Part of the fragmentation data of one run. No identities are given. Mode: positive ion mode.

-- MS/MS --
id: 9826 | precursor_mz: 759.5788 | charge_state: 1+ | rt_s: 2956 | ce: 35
MZ Abundance
282.1948 23
454.3514 17
478.3773 38
496.4223 83
497.3615 43
502.5540 100
559.3356 19
582.5550 20
597.3635 19
651.5885 24

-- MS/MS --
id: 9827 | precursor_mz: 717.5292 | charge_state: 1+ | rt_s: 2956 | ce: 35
MZ Abundance
575.5613 15
576.4317 100

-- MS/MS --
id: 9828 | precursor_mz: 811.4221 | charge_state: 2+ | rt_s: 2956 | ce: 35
MZ Abundance
666.4258 13
680.3596 50
723.0266 12
728.1211 6
736.9623 100
788.5159 16
793.6380 7
1164.4545 7
1165.4845 15
1222.4700 7

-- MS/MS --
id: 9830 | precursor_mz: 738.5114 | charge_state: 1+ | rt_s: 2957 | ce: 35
MZ Abundance
597.4034 100

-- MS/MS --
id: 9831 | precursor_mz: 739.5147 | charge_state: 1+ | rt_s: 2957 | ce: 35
MZ Abundance
597.5606 15
598.4398 100

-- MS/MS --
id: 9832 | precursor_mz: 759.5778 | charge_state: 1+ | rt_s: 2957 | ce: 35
MZ Abundance
249.1410 21
282.0797 18
478.3179 28
496.4379 53
497.4240 29
499.3708 18
502.3121 100
503.2820 46
597.1661 26
636.2274 27

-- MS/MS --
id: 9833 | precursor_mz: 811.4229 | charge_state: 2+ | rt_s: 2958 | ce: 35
MZ Abundance
666.1990 10
680.1909 37
680.9542 16
722.9870 16
736.9211 100
737.8596 5
788.4643 22
793.6102 10
1066.4995 6
1165.5332 16

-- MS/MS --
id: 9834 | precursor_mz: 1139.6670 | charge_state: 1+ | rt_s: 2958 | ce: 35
MZ Abundance
879.4282 1
914.4631 1
1010.4817 3
1053.5931 3
1081.5188 100
1082.6818 5
1111.6462 3
1121.5769 37
1122.5552 2

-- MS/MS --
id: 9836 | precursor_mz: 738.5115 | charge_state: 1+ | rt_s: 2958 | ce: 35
MZ Abundance
597.3932 100

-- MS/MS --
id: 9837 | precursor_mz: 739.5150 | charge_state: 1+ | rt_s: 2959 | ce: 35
MZ Abundance
597.6140 40
598.4605 100

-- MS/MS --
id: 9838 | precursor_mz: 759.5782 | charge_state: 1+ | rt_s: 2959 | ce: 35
MZ Abundance
385.0922 20
416.4713 35
478.3641 62
496.4556 58
497.3193 64
502.4459 68
503.3581 55
618.3738 22
631.1061 100
717.4112 28

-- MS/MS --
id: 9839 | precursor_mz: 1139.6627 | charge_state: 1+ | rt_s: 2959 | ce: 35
MZ Abundance
914.4835 1
1010.4982 4
1053.5859 3
1081.5439 100
1082.5388 3
1111.5088 2
1121.5824 42
1122.5425 1

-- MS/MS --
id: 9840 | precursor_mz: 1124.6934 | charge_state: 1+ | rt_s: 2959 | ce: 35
MZ Abundance
864.5200 2
995.6436 7
1038.5481 4
1065.8000 20
1066.6526 100
1067.7290 4
1096.5571 3
1105.7413 2
1106.5823 25
1107.7538 2

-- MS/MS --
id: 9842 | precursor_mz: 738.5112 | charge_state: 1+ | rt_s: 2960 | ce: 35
MZ Abundance
597.3936 100
598.0223 1

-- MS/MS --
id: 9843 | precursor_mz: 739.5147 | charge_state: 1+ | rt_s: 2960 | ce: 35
MZ Abundance
597.5027 28
598.4050 100

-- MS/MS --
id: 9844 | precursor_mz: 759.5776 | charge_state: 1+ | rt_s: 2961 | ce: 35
MZ Abundance
281.2427 50
282.0604 53
478.3140 44
479.5439 100
496.2475 51
497.3688 60
502.4023 86
541.2258 41
576.4431 58
635.5974 39

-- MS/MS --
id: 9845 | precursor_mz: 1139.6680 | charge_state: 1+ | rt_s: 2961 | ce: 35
MZ Abundance
879.4563 1
914.4738 1
1010.4159 4
1053.4972 3
1081.5620 100
1082.6035 4
1111.5360 3
1121.5579 41
1122.6292 2

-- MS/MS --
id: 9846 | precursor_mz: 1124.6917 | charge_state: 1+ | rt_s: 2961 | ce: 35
MZ Abundance
864.4619 2
899.5398 1
995.5049 6
1038.6729 5
1062.6844 2
1065.7480 16
1066.5933 100
1067.6030 4
1096.7349 4
1106.5608 28

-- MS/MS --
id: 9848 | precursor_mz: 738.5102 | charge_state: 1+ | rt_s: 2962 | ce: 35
MZ Abundance
597.3875 100

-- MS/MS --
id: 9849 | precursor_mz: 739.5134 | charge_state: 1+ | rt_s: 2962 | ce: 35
MZ Abundance
597.6686 17
598.4243 100

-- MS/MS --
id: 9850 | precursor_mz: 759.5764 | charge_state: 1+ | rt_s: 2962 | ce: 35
MZ Abundance
421.9567 32
478.2850 88
479.3516 23
481.5341 26
496.4492 57
497.0978 78
502.4136 84
503.3919 100
507.0559 40
597.6796 29

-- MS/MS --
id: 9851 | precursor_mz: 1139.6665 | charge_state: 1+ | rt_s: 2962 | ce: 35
MZ Abundance
1010.4331 4
1053.5315 3
1081.5522 100
1082.6198 5
1111.5457 3
1121.5602 39
1122.5178 2

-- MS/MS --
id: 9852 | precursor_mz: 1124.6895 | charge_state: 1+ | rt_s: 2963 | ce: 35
MZ Abundance
864.6183 2
994.5841 2
995.5378 7
1038.6067 4
1065.7150 25
1066.5758 100
1067.6859 4
1096.5920 4
1105.8512 5
1106.6437 26

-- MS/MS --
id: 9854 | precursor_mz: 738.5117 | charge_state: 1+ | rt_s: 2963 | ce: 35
MZ Abundance
597.3937 100

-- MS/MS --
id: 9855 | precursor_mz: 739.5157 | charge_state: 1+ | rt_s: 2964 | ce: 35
MZ Abundance
597.6099 22
598.4053 100

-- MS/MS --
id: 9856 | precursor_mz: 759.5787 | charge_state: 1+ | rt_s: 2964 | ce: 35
MZ Abundance
281.2949 100
457.2286 43
478.4272 85
497.3326 97
502.3358 82
503.5349 81
535.3057 32
597.1840 36
598.5990 42
737.4051 29

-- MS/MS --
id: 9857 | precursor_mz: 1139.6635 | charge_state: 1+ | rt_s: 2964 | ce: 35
MZ Abundance
914.4260 1
1010.5320 4
1053.5239 3
1081.5637 100
1082.5100 4
1111.5874 3
1121.5303 40
1122.5026 1

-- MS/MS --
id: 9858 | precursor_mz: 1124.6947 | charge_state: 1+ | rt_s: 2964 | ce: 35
MZ Abundance
994.5909 3
995.5403 8
1038.6167 4
1065.5581 46
1066.5765 100
1067.6003 4
1095.7264 2
1096.6395 3
1105.6154 10
1106.6521 25

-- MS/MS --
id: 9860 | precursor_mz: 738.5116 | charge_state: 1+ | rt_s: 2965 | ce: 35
MZ Abundance
597.4299 100

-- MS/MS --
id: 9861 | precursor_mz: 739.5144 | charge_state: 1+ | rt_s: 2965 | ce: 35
MZ Abundance
598.3619 100

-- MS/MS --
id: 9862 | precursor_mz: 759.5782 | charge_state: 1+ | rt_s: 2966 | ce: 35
MZ Abundance
214.2395 19
281.2363 47
299.0712 30
478.4006 94
496.3626 100
497.4356 35
502.4303 77
503.2202 47
597.5117 20
620.5684 34

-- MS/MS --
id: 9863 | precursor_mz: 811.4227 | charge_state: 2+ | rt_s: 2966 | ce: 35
MZ Abundance
666.4655 13
680.3890 64
722.7816 12
736.7911 100
737.4377 31
788.4699 20
793.6286 11
1066.5054 8
1164.5151 8
1165.5662 20

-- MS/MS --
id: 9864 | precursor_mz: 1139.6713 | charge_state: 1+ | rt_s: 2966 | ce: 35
MZ Abundance
914.4988 2
1010.5205 4
1053.5203 4
1081.5476 100
1082.6111 5
1111.5800 3
1121.5596 37
1122.5211 2

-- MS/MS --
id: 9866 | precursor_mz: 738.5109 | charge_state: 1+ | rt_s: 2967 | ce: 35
MZ Abundance
597.3802 100

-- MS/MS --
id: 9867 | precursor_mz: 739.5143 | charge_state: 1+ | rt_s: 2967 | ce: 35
MZ Abundance
597.5995 24
598.5605 100

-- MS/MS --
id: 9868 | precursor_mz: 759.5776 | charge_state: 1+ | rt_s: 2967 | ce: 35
MZ Abundance
319.3685 49
367.3586 44
487.2386 72
496.3822 33
497.5654 60
502.2148 100
503.3521 89
521.3675 55
574.5118 47
587.5616 36

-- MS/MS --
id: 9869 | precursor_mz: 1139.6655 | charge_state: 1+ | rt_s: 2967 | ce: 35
MZ Abundance
914.5026 1
1010.4453 4
1053.5675 3
1081.5503 100
1082.6903 3
1111.5026 3
1121.5598 37
1122.6720 2

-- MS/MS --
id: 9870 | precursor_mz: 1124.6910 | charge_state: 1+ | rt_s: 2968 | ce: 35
MZ Abundance
864.5273 2
994.5543 5
995.6270 7
1038.5922 3
1065.6339 45
1066.6055 100
1067.5979 3
1096.6357 4
1105.6611 10
1106.6190 24

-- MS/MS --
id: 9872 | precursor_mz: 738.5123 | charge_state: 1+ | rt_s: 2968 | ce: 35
MZ Abundance
597.3870 100

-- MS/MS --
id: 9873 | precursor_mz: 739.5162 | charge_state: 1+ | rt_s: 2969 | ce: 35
MZ Abundance
597.5215 23
598.4134 100

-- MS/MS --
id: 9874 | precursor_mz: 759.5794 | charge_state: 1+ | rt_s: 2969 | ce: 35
MZ Abundance
341.1552 24
478.2965 59
479.5603 50
496.2955 100
502.5181 66
503.3012 74
504.2024 28
519.7722 27
594.3141 23
666.9295 23

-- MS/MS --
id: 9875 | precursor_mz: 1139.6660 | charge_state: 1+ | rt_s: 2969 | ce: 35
MZ Abundance
914.4670 1
1010.4777 4
1053.4994 3
1081.5345 100
1082.5691 6
1111.6384 3
1121.5806 39
1122.5957 2

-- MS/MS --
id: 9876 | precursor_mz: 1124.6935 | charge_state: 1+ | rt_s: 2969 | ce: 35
MZ Abundance
864.5901 2
994.5785 2
995.5813 7
1038.5935 3
1065.5635 30
1066.5704 100
1067.5311 4
1096.7383 4
1105.7888 8
1106.6270 23

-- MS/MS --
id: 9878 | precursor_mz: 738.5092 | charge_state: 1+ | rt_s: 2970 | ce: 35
MZ Abundance
597.4440 100

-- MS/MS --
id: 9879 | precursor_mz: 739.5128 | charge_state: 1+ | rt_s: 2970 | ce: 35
MZ Abundance
597.6329 16
598.4313 100

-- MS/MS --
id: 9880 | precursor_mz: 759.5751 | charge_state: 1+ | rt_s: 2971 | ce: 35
MZ Abundance
270.9964 31
282.0739 40
478.3365 58
491.6548 24
497.2906 56
502.3436 100
503.5220 62
519.7039 68
713.4557 27
746.9906 25

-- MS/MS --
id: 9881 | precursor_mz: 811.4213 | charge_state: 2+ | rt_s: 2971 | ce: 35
MZ Abundance
666.1467 9
680.3790 45
723.0746 8
736.9139 100
737.8200 6
788.3742 15
794.0994 6
1164.6260 10
1165.5288 12
1222.4972 6

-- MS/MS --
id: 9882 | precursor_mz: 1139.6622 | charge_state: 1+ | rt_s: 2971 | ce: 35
MZ Abundance
879.4003 1
914.4572 2
1010.5422 4
1053.4932 3
1081.5525 100
1082.5990 5
1111.6074 2
1121.5232 37
1122.5424 1

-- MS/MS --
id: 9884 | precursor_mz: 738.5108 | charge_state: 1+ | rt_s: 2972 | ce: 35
MZ Abundance
597.4017 100

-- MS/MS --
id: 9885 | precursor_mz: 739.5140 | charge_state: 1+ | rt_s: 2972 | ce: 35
MZ Abundance
597.5885 35
598.4638 100

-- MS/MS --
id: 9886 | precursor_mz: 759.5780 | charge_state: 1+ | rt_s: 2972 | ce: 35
MZ Abundance
281.0386 32
282.2753 19
421.4443 12
478.5703 24
496.3804 38
502.3990 100
519.1649 13
538.7435 10
554.4186 26
660.0598 13

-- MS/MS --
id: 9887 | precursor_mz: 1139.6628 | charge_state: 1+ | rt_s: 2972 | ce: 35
MZ Abundance
914.3975 1
1010.5168 4
1053.5375 3
1081.4753 100
1082.5103 4
1111.6208 3
1121.5796 40
1122.5874 2

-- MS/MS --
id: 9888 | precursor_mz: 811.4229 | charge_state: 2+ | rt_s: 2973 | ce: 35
MZ Abundance
666.0887 10
679.9726 17
680.6856 49
722.9553 12
736.7695 100
737.3963 23
788.4882 20
793.6223 13
1165.4862 20
1222.4656 10

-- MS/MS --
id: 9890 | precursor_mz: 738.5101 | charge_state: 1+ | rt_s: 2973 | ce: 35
MZ Abundance
597.4404 100

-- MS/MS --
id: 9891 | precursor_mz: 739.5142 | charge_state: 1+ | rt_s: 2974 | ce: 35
MZ Abundance
597.5780 26
598.4027 100

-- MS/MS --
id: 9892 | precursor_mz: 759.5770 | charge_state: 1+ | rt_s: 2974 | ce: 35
MZ Abundance
281.1898 64
478.3844 30
479.3669 37
496.4902 53
497.4405 70
502.3552 100
503.3547 18
559.5873 14
575.9225 15
617.9698 21

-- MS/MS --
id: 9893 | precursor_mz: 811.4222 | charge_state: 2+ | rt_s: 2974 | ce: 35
MZ Abundance
666.3582 14
680.2017 45
680.9901 15
722.8351 14
736.7880 100
737.4732 31
788.3796 19
789.0771 8
793.5959 9
1165.4807 16

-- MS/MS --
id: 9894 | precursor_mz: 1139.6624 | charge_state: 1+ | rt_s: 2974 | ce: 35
MZ Abundance
914.6099 1
1010.4375 4
1053.4645 3
1081.5463 100
1082.5649 4
1111.5005 4
1121.5447 41
1122.6360 1

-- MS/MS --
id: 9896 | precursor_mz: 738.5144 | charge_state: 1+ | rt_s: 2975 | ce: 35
MZ Abundance
597.4227 100

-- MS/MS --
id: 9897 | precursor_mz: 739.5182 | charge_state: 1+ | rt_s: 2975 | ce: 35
MZ Abundance
597.7056 23
598.4552 100

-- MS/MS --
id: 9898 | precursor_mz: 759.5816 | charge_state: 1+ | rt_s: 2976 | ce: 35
MZ Abundance
282.1264 33
493.3538 38
494.5891 94
496.4388 100
502.4377 36
503.9137 40
519.1962 32
519.9155 40
576.1927 32
630.6163 33

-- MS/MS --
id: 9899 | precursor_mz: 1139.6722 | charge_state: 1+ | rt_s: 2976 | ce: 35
MZ Abundance
914.5442 1
1010.5135 4
1053.5486 4
1081.5129 100
1082.5144 4
1111.5919 3
1121.5493 39
1122.5206 2

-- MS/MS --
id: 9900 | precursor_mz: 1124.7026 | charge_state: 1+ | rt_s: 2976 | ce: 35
MZ Abundance
864.5767 2
994.6040 3
995.6327 7
1038.6611 4
1065.5752 38
1066.5819 100
1067.6880 3
1096.6346 4
1105.6235 8
1106.6332 24

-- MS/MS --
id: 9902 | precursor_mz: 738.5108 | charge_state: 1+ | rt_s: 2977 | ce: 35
MZ Abundance
597.4551 100

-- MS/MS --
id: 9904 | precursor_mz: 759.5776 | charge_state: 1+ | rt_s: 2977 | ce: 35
MZ Abundance
280.9636 37
326.2225 39
479.2845 37
496.5325 75
497.4782 97
502.4266 100
503.4260 48
520.5621 39
597.6039 57
691.4933 34

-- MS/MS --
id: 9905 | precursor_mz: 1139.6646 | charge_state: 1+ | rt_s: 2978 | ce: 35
MZ Abundance
914.5321 2
1010.4479 4
1053.5477 4
1081.5483 100
1082.5474 3
1111.6399 3
1121.5496 41

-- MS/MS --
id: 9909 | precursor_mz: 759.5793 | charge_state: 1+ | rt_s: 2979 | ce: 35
MZ Abundance
281.3084 28
282.1443 15
324.9932 37
474.3082 17
476.2794 20
478.3917 46
479.5471 20
496.3934 35
502.4136 100
661.4213 15

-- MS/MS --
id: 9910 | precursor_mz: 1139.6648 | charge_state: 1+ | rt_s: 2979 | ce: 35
MZ Abundance
914.4832 1
1010.4858 4
1053.5129 2
1081.5028 100
1082.6135 4
1111.6058 3
1121.5647 39
1122.6707 1

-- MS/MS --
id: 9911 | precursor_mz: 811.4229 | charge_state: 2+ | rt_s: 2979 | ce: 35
MZ Abundance
666.4730 13
680.2270 50
680.9743 20
722.9354 19
736.4988 44
737.1023 100
788.4421 29
794.0652 9
1164.4392 11
1165.4829 22

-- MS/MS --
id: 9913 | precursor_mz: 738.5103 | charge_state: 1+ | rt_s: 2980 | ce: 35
MZ Abundance
597.4460 100

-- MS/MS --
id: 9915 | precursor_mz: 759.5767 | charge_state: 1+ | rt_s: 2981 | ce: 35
MZ Abundance
478.4922 69
485.3110 34
496.4409 69
497.4755 54
502.3175 100
503.0394 48
553.5090 35
574.3732 36
576.3782 35
618.2972 77

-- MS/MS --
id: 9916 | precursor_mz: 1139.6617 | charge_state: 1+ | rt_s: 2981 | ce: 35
MZ Abundance
914.5417 1
1010.5078 4
1053.5975 3
1081.5730 100
1082.5540 4
1111.6177 3
1121.5524 36
1122.5502 1

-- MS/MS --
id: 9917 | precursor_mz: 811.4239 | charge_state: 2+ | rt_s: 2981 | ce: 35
MZ Abundance
666.2448 16
680.2234 52
680.9537 16
722.7751 14
736.7550 100
737.4758 35
788.5311 26
793.5971 8
1164.5315 10
1165.4894 16

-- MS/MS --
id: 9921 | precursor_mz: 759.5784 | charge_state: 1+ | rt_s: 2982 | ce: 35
MZ Abundance
281.2793 28
478.7048 62
496.5256 84
502.4091 100
503.3798 32
525.4496 15
575.4285 33
601.2744 17
647.6233 25
741.6218 25

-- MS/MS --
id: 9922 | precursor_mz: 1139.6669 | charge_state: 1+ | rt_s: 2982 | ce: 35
MZ Abundance
879.4930 1
914.5605 1
1010.4225 4
1053.6587 3
1081.4949 100
1082.6667 6
1111.5847 2
1121.5649 40
1122.6359 2

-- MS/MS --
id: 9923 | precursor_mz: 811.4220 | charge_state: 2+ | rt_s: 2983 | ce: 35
MZ Abundance
666.1655 13
680.2585 52
681.0776 17
722.7585 12
736.7672 100
737.3729 27
788.5151 25
794.0854 9
1164.4805 10
1165.5311 20

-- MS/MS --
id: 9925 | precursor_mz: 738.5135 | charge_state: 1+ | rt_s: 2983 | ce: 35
MZ Abundance
597.3939 100

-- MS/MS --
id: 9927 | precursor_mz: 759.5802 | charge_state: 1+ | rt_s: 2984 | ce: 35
MZ Abundance
478.2053 24
479.3290 15
481.1925 11
496.2524 77
497.2352 23
502.2266 100
503.2368 61
504.2398 18
507.1210 12
519.3154 10

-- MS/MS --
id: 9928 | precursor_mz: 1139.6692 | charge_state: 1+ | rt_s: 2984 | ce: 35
MZ Abundance
914.5850 1
1010.5466 4
1053.6433 2
1081.5527 100
1082.4913 3
1111.5283 3
1121.5491 36
1122.5574 2

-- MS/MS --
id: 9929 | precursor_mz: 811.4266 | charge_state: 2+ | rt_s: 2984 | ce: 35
MZ Abundance
666.5114 14
680.2378 53
680.9853 17
722.7908 12
736.7875 100
737.4751 36
788.4891 28
793.5587 14
1066.4170 9
1165.5380 21

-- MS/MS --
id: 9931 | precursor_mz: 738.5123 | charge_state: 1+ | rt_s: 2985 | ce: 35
MZ Abundance
597.4099 100

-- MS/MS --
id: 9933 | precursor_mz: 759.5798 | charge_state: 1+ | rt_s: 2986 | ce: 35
MZ Abundance
281.0109 34
341.0549 32
447.4529 26
479.3516 74
496.2808 100
497.2897 38
502.4166 93
503.5023 28
573.1511 29
741.0675 23

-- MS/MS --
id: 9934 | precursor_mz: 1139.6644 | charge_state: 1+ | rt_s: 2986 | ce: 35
MZ Abundance
914.5245 1
1010.6666 2
1053.4656 3
1081.5521 100
1082.5325 4
1111.5205 2
1121.5403 39
1122.5688 1

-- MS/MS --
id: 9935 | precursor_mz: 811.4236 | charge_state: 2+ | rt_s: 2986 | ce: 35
MZ Abundance
666.1894 12
680.2386 47
680.8961 13
722.9059 19
736.8066 100
737.5580 28
788.5628 23
793.6642 13
1165.4673 22
1222.5365 9

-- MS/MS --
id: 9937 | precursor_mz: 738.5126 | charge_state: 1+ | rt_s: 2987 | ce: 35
MZ Abundance
597.4134 100

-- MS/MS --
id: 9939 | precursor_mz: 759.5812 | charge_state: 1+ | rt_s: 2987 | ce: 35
MZ Abundance
281.1571 100
478.5054 23
496.4103 48
497.6814 28
502.4252 59
503.5283 53
521.1610 33
595.2186 43
630.9279 21
645.8830 32

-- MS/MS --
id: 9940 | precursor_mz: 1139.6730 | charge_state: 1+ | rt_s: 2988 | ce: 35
MZ Abundance
914.4480 1
1010.4932 4
1053.5970 2
1081.5518 100
1082.5142 4
1111.5737 3
1121.5494 37
1122.7089 2

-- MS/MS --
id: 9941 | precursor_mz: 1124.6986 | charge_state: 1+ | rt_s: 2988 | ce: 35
MZ Abundance
864.4503 2
994.8918 2
995.6174 7
1038.0190 2
1038.7211 4
1065.8057 16
1066.5948 100
1067.6265 4
1096.6448 3
1106.5172 29

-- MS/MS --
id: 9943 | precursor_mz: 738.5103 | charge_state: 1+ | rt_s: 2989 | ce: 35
MZ Abundance
597.4008 100

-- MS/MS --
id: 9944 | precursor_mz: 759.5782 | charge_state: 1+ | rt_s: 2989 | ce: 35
MZ Abundance
478.4428 32
479.3901 25
496.5165 100
497.4625 41
502.3168 70
503.1453 19
519.6100 20
601.9471 20
618.6296 60
750.3958 34

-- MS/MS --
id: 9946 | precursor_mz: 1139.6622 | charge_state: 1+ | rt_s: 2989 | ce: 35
MZ Abundance
914.4967 2
1010.6055 4
1053.5377 3
1081.5432 100
1082.6093 5
1111.4843 3
1121.5417 40
1122.6329 1

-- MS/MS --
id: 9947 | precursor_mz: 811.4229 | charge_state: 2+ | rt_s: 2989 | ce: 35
MZ Abundance
666.2027 13
679.8128 9
680.4469 55
722.7476 12
736.7305 100
737.4621 37
788.3543 18
1066.4629 10
1164.6416 9
1165.5308 17

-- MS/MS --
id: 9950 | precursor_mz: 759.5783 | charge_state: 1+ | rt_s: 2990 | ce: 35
MZ Abundance
278.0688 15
281.0356 37
327.0603 15
478.2430 15
479.4367 19
496.2532 55
497.2950 40
502.3149 100
503.4031 58
644.7552 14

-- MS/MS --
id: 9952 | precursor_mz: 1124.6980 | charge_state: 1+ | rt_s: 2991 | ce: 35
MZ Abundance
864.4230 2
899.4430 2
994.7843 3
995.5818 7
1038.6371 4
1065.7495 23
1066.5997 100
1067.6162 4
1096.6589 3
1106.5287 32

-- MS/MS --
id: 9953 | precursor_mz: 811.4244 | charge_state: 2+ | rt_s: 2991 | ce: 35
MZ Abundance
666.5255 9
680.2338 38
681.0217 12
722.7550 12
736.3666 10
736.9910 100
788.4542 21
1066.4495 7
1165.5629 13
1222.5730 7

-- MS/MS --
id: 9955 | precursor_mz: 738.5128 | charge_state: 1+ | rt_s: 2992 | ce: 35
MZ Abundance
597.4298 100

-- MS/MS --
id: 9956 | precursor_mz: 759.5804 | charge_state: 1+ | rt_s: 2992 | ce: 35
MZ Abundance
281.2290 38
479.1726 25
494.3287 14
496.3831 100
497.5045 13
502.3410 85
503.3376 39
520.6620 15
735.4756 15
741.5374 13

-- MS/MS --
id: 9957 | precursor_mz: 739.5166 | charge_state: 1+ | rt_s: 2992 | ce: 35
MZ Abundance
598.3105 100

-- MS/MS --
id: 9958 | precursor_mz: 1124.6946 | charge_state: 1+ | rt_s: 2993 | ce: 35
MZ Abundance
864.5431 2
899.4723 2
995.5291 9
1038.5469 4
1062.8022 2
1066.0934 48
1066.6991 100
1067.6046 6
1096.5353 5
1106.5530 36

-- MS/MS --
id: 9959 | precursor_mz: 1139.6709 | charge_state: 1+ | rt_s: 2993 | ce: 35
MZ Abundance
879.3982 1
914.4939 1
1010.4343 5
1053.6472 3
1081.4792 100
1082.5159 5
1111.5613 4
1121.5603 42
1122.5510 3

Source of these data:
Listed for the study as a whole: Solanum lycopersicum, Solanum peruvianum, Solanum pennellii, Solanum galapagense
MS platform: LTQ-FT (Thermo Fisher Scientific)
Sample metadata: organism: Solanum habrochaites; cultivar: LA1777; tissue: fruit
Project: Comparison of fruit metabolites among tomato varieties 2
